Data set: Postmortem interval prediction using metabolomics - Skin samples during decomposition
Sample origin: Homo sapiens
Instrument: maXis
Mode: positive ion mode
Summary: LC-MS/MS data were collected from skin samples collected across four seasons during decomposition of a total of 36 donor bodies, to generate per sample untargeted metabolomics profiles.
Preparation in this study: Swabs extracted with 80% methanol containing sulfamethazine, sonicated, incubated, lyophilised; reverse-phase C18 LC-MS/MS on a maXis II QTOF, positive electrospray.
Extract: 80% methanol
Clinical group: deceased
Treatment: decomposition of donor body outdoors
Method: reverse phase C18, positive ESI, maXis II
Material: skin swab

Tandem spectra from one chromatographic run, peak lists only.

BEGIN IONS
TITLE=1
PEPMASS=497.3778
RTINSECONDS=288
107.088 9
129.041 7
138.101 6
170.130 6
189.131 8
198.186 90
199.045 6
199.185 13
200.178 9
219.135 7
261.100 6
285.077 19
309.205 8
311.103 7
323.208 6
327.113 8
341.170 6
434.325 7
455.123 6
464.244 8
464.323 6
478.297 10
479.153 7
480.296 12
480.349 100
481.297 6
481.356 12
495.170 6
END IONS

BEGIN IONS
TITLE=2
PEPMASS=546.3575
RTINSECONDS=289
91.054 2
169.107 2
171.133 2
182.056 2
183.150 2
198.186 1
200.131 2
200.186 1
201.035 2
233.048 2
233.078 10
234.088 1
241.919 2
245.144 2
280.076 2
297.886 2
299.923 2
307.190 2
337.104 24
338.097 5
349.177 3
428.185 2
428.221 1
470.971 2
513.315 2
529.297 3
544.351 2
546.359 100
END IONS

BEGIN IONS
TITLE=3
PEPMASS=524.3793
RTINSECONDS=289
107.076 5
109.099 6
135.123 5
169.107 6
177.108 5
184.175 5
198.186 100
199.188 19
222.132 5
229.149 5
229.929 7
231.135 10
241.179 8
247.072 5
247.929 5
252.184 5
259.079 5
263.189 11
267.096 6
277.187 7
312.152 5
337.103 6
337.166 5
359.223 5
372.240 5
391.087 6
505.221 5
507.338 6
END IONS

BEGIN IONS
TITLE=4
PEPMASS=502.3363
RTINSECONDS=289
109.063 11
119.083 12
149.058 12
153.092 11
205.073 16
219.080 15
221.069 11
225.078 13
227.127 17
247.097 11
265.132 12
267.055 13
267.150 24
273.016 11
279.089 12
293.164 11
301.189 11
303.132 11
313.017 13
317.141 17
328.992 15
330.180 14
337.121 12
397.195 12
419.227 11
422.253 13
493.149 15
502.335 100
END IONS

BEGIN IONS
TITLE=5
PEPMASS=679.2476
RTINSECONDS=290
337.036 4
337.107 77
338.112 13
365.134 100
366.138 24
367.130 4
597.955 6
END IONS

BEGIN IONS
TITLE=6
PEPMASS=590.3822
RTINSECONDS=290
107.080 8
149.024 11
149.136 10
169.128 7
171.136 10
192.118 8
200.167 11
227.147 11
236.132 9
245.126 11
247.046 9
257.184 8
277.174 17
331.149 8
337.115 13
353.141 9
355.178 8
366.163 9
377.033 8
377.198 13
408.208 8
429.259 8
439.242 8
475.253 10
571.296 11
573.372 8
588.352 13
590.385 100
END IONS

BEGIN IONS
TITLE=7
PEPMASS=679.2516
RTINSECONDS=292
205.104 5
335.184 5
337.105 70
338.113 5
365.132 100
366.140 24
367.142 9
677.307 4
677.420 13
END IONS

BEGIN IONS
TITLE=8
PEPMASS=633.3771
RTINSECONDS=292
109.091 17
111.048 16
227.129 16
251.152 17
287.159 15
291.187 15
293.134 16
321.148 16
322.199 17
323.153 17
337.096 41
337.203 18
338.118 20
353.209 16
379.174 16
379.218 21
389.052 17
389.149 17
391.167 25
393.205 19
435.317 17
443.204 18
513.270 17
525.168 17
599.216 30
616.367 16
631.305 23
633.382 100
END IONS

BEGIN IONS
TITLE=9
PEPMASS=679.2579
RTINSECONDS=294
337.103 68
338.106 8
365.053 4
365.137 100
366.142 25
367.125 4
367.151 5
677.393 5
677.433 4
END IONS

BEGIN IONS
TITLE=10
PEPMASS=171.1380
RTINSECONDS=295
99.042 23
171.139 100
END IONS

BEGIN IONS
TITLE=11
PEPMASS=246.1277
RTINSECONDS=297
105.064 15
171.133 100
171.861 9
183.051 20
183.075 22
189.114 18
203.985 18
205.045 17
207.018 13
207.055 48
217.081 15
233.038 13
233.065 60
235.048 8
END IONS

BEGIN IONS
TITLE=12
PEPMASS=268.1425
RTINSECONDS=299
98.075 26
109.103 18
123.045 15
171.136 100
172.138 22
178.978 9
185.032 11
189.026 11
191.049 16
195.128 18
205.067 17
205.102 13
207.042 23
207.141 16
211.047 14
211.211 12
212.817 12
226.257 17
233.069 34
237.060 5
246.130 15
249.147 33
250.874 12
251.075 23
251.143 19
251.180 15
259.079 18
268.145 13
END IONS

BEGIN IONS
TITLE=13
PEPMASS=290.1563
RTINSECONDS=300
100.991 23
163.011 23
171.014 17
171.117 22
171.139 100
173.079 18
188.971 20
189.041 33
193.094 20
196.084 22
207.043 32
218.059 25
227.022 27
231.058 26
233.075 63
235.048 11
237.061 17
237.129 32
251.072 11
253.183 13
260.078 13
269.115 20
274.145 23
277.044 19
277.095 23
278.073 13
281.085 12
290.155 25
END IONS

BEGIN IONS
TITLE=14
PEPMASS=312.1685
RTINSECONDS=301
109.097 25
145.084 20
149.062 100
149.124 15
155.046 18
161.090 19
171.141 12
172.154 30
172.951 9
187.032 19
189.039 21
207.052 29
221.136 12
231.029 22
233.070 11
234.071 17
249.070 15
251.085 43
275.209 14
277.052 16
277.080 19
277.105 14
284.146 16
293.215 18
294.201 8
END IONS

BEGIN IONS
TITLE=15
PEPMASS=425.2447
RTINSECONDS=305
89.058 5
122.064 9
133.060 7
133.085 25
163.150 4
167.060 6
171.097 8
171.138 100
172.144 19
177.109 12
191.116 8
207.139 7
211.132 5
221.144 14
226.138 4
251.084 8
283.174 12
293.054 6
293.122 4
303.218 5
314.082 5
327.193 6
327.313 6
343.240 6
367.193 6
369.181 4
423.199 6
423.250 4
END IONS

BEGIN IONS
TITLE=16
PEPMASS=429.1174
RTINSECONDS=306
105.033 34
149.062 31
159.067 37
163.114 37
177.122 26
181.104 33
193.048 43
221.154 45
238.079 29
249.186 26
267.061 36
285.081 26
289.172 33
315.140 34
331.218 38
340.205 26
341.064 42
359.084 25
360.173 31
373.056 31
385.083 100
385.363 26
386.072 44
386.096 68
393.191 26
393.261 40
411.151 35
427.313 26
END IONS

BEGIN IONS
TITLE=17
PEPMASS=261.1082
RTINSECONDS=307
123.106 5
158.115 3
247.090 1
261.107 100
END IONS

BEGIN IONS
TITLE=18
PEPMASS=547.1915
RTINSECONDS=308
93.071 7
99.075 7
123.083 5
133.076 6
171.098 8
179.142 6
212.922 5
233.076 24
236.110 6
255.088 7
259.165 5
267.133 5
277.203 7
287.143 6
301.171 5
335.204 7
336.942 5
337.033 6
337.103 100
338.111 20
339.169 7
353.235 6
478.115 5
527.302 5
527.367 6
529.348 6
545.269 15
545.350 17
END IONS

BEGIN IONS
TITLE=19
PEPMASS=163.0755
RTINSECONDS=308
105.034 9
163.074 100
END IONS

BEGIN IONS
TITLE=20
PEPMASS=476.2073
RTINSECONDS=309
99.084 28
106.030 30
149.021 21
149.057 22
163.074 100
175.150 22
177.122 26
209.156 24
221.132 21
228.111 35
233.079 66
246.130 27
257.086 32
267.155 24
291.149 22
296.087 22
334.669 19
340.225 21
355.192 23
356.193 19
361.129 22
369.100 20
369.161 32
369.240 23
415.193 22
431.109 24
437.013 26
473.211 19
END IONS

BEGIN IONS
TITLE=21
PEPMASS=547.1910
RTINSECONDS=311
160.979 5
195.024 4
233.078 11
275.116 4
337.101 100
338.022 6
338.100 21
339.113 12
506.310 4
529.342 4
545.326 12
END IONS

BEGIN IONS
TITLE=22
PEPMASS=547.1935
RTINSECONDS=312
123.041 4
233.078 29
247.211 5
321.219 4
337.029 10
337.103 100
338.112 25
347.169 4
391.159 5
449.149 4
513.339 5
545.256 5
545.344 11
END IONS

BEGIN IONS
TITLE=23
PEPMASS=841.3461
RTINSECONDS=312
123.084 8
156.063 8
197.064 10
288.252 8
293.017 9
347.170 8
424.232 8
425.221 8
429.234 11
465.282 8
541.236 18
559.248 8
601.261 17
606.320 9
607.200 8
609.265 8
652.227 8
661.270 15
721.307 15
722.276 8
722.311 13
781.205 9
781.255 17
781.319 23
782.323 21
821.380 9
838.491 8
841.335 100
END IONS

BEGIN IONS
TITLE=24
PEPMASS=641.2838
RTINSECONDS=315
149.095 19
168.146 13
227.124 72
245.067 50
249.897 14
263.082 22
279.157 18
281.044 14
283.076 17
303.177 12
309.273 16
321.219 13
325.196 13
326.204 14
337.108 14
355.180 16
365.199 16
366.063 14
403.221 14
453.136 13
453.172 26
454.192 13
471.184 26
585.350 15
638.405 15
639.325 17
639.446 15
641.292 100
END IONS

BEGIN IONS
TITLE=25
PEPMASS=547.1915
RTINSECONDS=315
97.104 4
143.098 5
193.079 4
211.110 4
225.085 5
227.198 5
233.076 10
234.082 10
279.162 4
302.211 4
312.244 5
335.199 4
337.102 100
337.231 9
338.069 10
338.106 15
339.098 5
403.134 4
449.241 4
531.389 5
545.249 9
545.350 9
END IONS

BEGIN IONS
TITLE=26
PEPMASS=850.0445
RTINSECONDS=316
227.917 5
245.931 4
299.931 6
320.923 6
333.143 5
350.237 4
370.989 4
471.957 5
543.949 5
563.962 7
675.974 11
695.984 5
807.872 11
808.000 100
808.867 6
808.991 15
850.051 18
END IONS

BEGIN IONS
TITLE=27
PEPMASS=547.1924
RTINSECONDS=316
153.130 6
171.149 7
180.108 7
183.106 8
192.040 7
199.130 7
205.116 6
232.131 6
233.075 41
234.104 7
241.140 7
245.204 6
259.209 6
275.196 10
279.110 7
301.073 6
309.168 13
336.999 6
337.105 100
337.227 7
338.107 36
339.184 8
387.240 7
415.242 7
473.317 7
510.280 6
517.336 7
545.338 8
END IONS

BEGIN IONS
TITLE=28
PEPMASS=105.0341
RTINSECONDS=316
82.620 18
105.037 100
END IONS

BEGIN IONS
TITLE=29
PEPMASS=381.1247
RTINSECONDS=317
109.039 26
123.022 32
123.074 60
127.108 61
159.117 35
165.052 48
165.128 43
174.136 40
229.167 32
259.075 29
259.163 71
265.246 39
280.183 35
302.129 50
307.184 56
311.159 43
323.161 40
324.213 51
347.221 37
347.261 29
361.195 24
363.212 100
364.255 22
365.223 75
379.030 43
379.237 40
END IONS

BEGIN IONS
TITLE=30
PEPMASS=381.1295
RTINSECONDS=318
95.051 5
163.072 5
167.068 5
193.113 6
195.126 4
207.123 7
210.115 5
225.101 5
239.165 6
243.208 1
251.089 5
259.085 4
259.157 5
279.071 7
289.251 5
293.062 7
305.195 5
320.203 4
331.199 5
343.204 4
344.769 5
363.244 4
365.233 4
377.152 1
379.117 4
379.216 4
379.323 3
381.125 100
END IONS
